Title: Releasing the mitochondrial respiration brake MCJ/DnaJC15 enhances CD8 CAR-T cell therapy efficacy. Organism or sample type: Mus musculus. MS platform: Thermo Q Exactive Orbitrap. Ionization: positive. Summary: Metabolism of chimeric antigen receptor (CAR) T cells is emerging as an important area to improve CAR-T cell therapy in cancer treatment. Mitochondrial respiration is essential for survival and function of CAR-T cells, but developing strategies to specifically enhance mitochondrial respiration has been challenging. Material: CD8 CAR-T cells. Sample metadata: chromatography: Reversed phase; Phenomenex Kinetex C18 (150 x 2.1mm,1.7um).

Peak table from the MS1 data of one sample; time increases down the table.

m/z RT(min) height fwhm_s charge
802.538 2.04 6.4e4 11 -
143.107 2.04 5.7e4 4 -
719.542 2.04 5.1e4 2 -
704.579 2.05 1.1e6 13 -
732.555 2.05 1.1e6 16 1
761.589 2.05 9.7e5 15 -
580.361 2.05 9.7e5 14 -
787.605 2.05 7.0e5 15 -
814.560 2.05 4.8e5 16 -
798.565 2.05 3.3e5 12 1
638.403 2.05 2.7e5 12 1
624.388 2.05 2.5e5 11 -
766.575 2.05 2.2e5 17 -
834.591 2.05 2.1e5 14 -
84.286 2.05 2.0e5 16 -
826.596 2.05 1.9e5 15 1
678.471 2.05 1.7e5 14 1
651.443 2.05 1.6e5 13 -
843.595 2.05 1.5e5 10 -
755.542 2.05 1.4e5 12 -
820.598 2.05 1.3e5 12 -
564.366 2.05 1.2e5 13 -
795.574 2.05 1.1e5 15 -
753.563 2.05 1.0e5 20 -
707.542 2.05 9.4e4 14 -
281.175 2.05 9.3e4 4 -
876.523 2.05 8.6e4 11 -
66.042 2.05 8.3e4 13 -
311.222 2.05 8.3e4 11 -
417.740 2.05 8.1e4 2 -
664.419 2.05 8.0e4 11 -
736.577 2.05 7.6e4 12 -
480.309 2.05 7.5e4 5 -
823.568 2.05 6.6e4 9 -
771.564 2.05 6.4e4 9 -
832.586 2.05 1.0e6 16 -
202.078 2.05 9.9e5 102 -
730.539 2.05 8.9e5 15 1
818.591 2.05 8.3e5 13 -
781.558 2.05 8.1e5 16 -
734.571 2.05 5.7e5 15 -
544.340 2.05 5.6e5 9 -
620.393 2.05 3.6e5 12 1
368.264 2.05 3.5e5 3 1
702.563 2.05 3.0e5 12 -
774.566 2.05 2.8e5 12 -
352.291 2.05 2.8e5 15 -
878.539 2.05 2.3e5 16 -
744.591 2.05 2.2e5 16 -
840.575 2.05 1.7e5 14 1
373.220 2.05 1.7e5 4 -
130.522 2.05 1.6e5 22 -
502.293 2.05 1.5e5 6 -
803.600 2.05 1.3e5 12 -
648.387 2.05 1.2e5 13 -
726.544 2.05 1.2e5 16 -
648.424 2.05 1.2e5 12 -
720.573 2.05 1.1e5 10 -
814.688 2.05 1.1e5 14 -
811.669 2.05 1.0e5 12 -
251.164 2.05 1.0e5 9 -
233.117 2.05 1.0e5 3 -
674.440 2.05 9.6e4 11 -
618.377 2.05 9.3e4 6 -
353.299 2.05 9.0e4 5 -
280.175 2.05 8.8e4 3 -
407.346 2.05 8.4e4 9 -
847.553 2.05 7.5e4 12 1
546.488 2.05 7.3e4 9 -
664.455 2.05 7.1e4 8 -
223.109 2.05 6.6e4 2 -
200.972 2.05 5.3e4 3 -
622.408 2.06 5.4e5 14 1
149.023 2.06 5.2e5 3 -
750.544 2.06 3.6e5 17 -
796.549 2.06 3.1e5 11 1
731.607 2.06 2.7e5 12 1
223.096 2.06 2.5e5 3 -
650.404 2.06 2.4e5 13 -
606.377 2.06 1.6e5 14 -
729.591 2.06 1.4e5 12 1
90.008 2.06 1.2e5 4 -
397.325 2.06 1.2e5 14 -
746.570 2.06 9.4e4 12 -
243.159 2.06 9.0e4 3 -
281.138 2.06 9.0e4 2 -
611.375 2.06 8.3e4 11 -
357.803 2.06 7.1e4 4 -
442.353 2.06 3.1e5 4 1
773.552 2.06 2.0e5 11 -
190.126 2.06 1.6e5 2 -
351.238 2.06 1.2e5 3 -
716.450 2.06 1.2e5 10 -
674.403 2.06 9.2e4 12 -
718.430 2.06 8.9e4 14 -
714.435 2.06 8.5e4 8 -
285.131 2.06 8.0e4 2 -
724.528 2.06 7.8e4 9 -
675.544 2.06 6.1e4 5 -
225.185 2.06 5.2e4 2 -
187.126 2.06 5.0e4 1 -
545.343 2.07 2.0e5 8 -
494.324 2.07 1.8e5 5 -
372.311 2.07 1.6e5 3 -
195.138 2.07 1.6e5 5 -
785.653 2.07 1.4e5 11 -
406.748 2.07 1.3e5 21 -
662.440 2.07 9.1e4 10 -
836.543 2.07 8.6e4 16 -
839.563 2.07 8.2e4 12 -
406.242 2.07 7.7e4 11 -
86.729 2.07 6.7e4 15 -
844.604 2.07 6.4e4 10 -
355.278 2.07 6.3e4 3 -
834.032 2.07 5.4e4 3 -
163.075 2.07 1.1e6 3 1
793.558 2.07 8.2e5 20 1
239.128 2.07 7.5e5 3 1
833.590 2.07 6.1e5 16 -
742.575 2.07 4.2e5 16 1
810.602 2.07 3.4e5 16 1
816.576 2.07 2.9e5 13 1
842.591 2.07 2.4e5 11 -
689.560 2.07 2.2e5 11 -
824.582 2.07 2.0e5 15 1
813.685 2.07 2.0e5 10 -
751.547 2.07 1.8e5 17 -
801.585 2.07 1.7e5 14 -
846.549 2.07 1.4e5 13 -
770.607 2.07 1.3e5 12 -
257.138 2.07 1.2e5 3 -
787.670 2.07 9.6e4 12 -
84.398 2.07 8.9e4 14 -
746.606 2.07 8.6e4 9 -
84.174 2.07 7.4e4 16 -
821.529 2.07 6.6e4 21 -
716.523 2.07 6.5e4 8 -
356.294 2.07 6.3e4 2 -
813.546 2.07 4.9e4 3 -
89.619 2.07 1.0e6 11 -
343.286 2.07 9.8e5 15 2
89.731 2.07 5.2e5 13 -
785.589 2.07 5.2e5 14 -
86.953 2.07 4.8e5 21 -
522.356 2.07 4.8e5 10 -
432.311 2.07 3.1e5 3 1
830.570 2.07 3.0e5 13 -
754.538 2.07 2.9e5 14 -
87.064 2.07 2.2e5 20 -
269.138 2.07 1.9e5 3 -
752.560 2.07 1.9e5 22 -
214.253 2.07 1.8e5 3 -
211.169 2.07 1.5e5 4 -
357.301 2.07 1.4e5 9 -
775.568 2.07 1.4e5 14 -
89.842 2.07 1.2e5 14 -
85.395 2.07 1.1e5 25 -
184.073 2.07 1.1e5 10 -
745.595 2.07 1.1e5 13 -
706.595 2.07 1.0e5 9 -
414.300 2.07 1.0e5 3 -
738.544 2.07 9.2e4 11 -
512.298 2.07 9.2e4 4 -
807.523 2.07 8.9e4 12 -
636.424 2.07 7.9e4 9 -
290.211 2.07 7.4e4 4 -
88.062 2.07 7.3e4 16 -
904.555 2.07 6.9e4 9 -
820.550 2.07 6.5e4 2 -
207.138 2.07 6.0e4 4 -
812.673 2.07 5.7e4 9 -
868.534 2.07 5.1e4 2 -
250.178 2.08 2.7e5 3 -
815.563 2.08 2.7e5 14 -
735.574 2.08 2.6e5 14 -
700.528 2.08 2.3e5 15 -
802.597 2.08 2.3e5 12 -
706.539 2.08 2.0e5 15 -
791.562 2.08 1.7e5 14 -
779.540 2.08 1.3e5 12 -
552.330 2.08 1.2e5 6 -
351.283 2.08 1.1e5 14 -
902.539 2.08 9.0e4 14 -
84.510 2.08 8.8e4 15 -
576.330 2.08 7.7e4 10 -
403.175 2.08 6.0e4 1 -
201.644 2.08 5.9e4 15 -
819.595 2.08 4.0e5 14 -
762.592 2.08 2.5e5 16 -
788.614 2.08 2.2e5 17 1
84.062 2.08 1.8e5 16 -
728.560 2.08 1.8e5 13 1
702.543 2.08 1.4e5 10 -
767.578 2.08 1.2e5 12 -
822.566 2.08 1.2e5 13 -
193.159 2.08 1.1e5 3 -
844.531 2.08 9.0e4 13 -
136.022 2.08 7.7e4 2 -
794.605 2.08 7.6e4 11 -
608.465 2.08 7.5e4 5 -
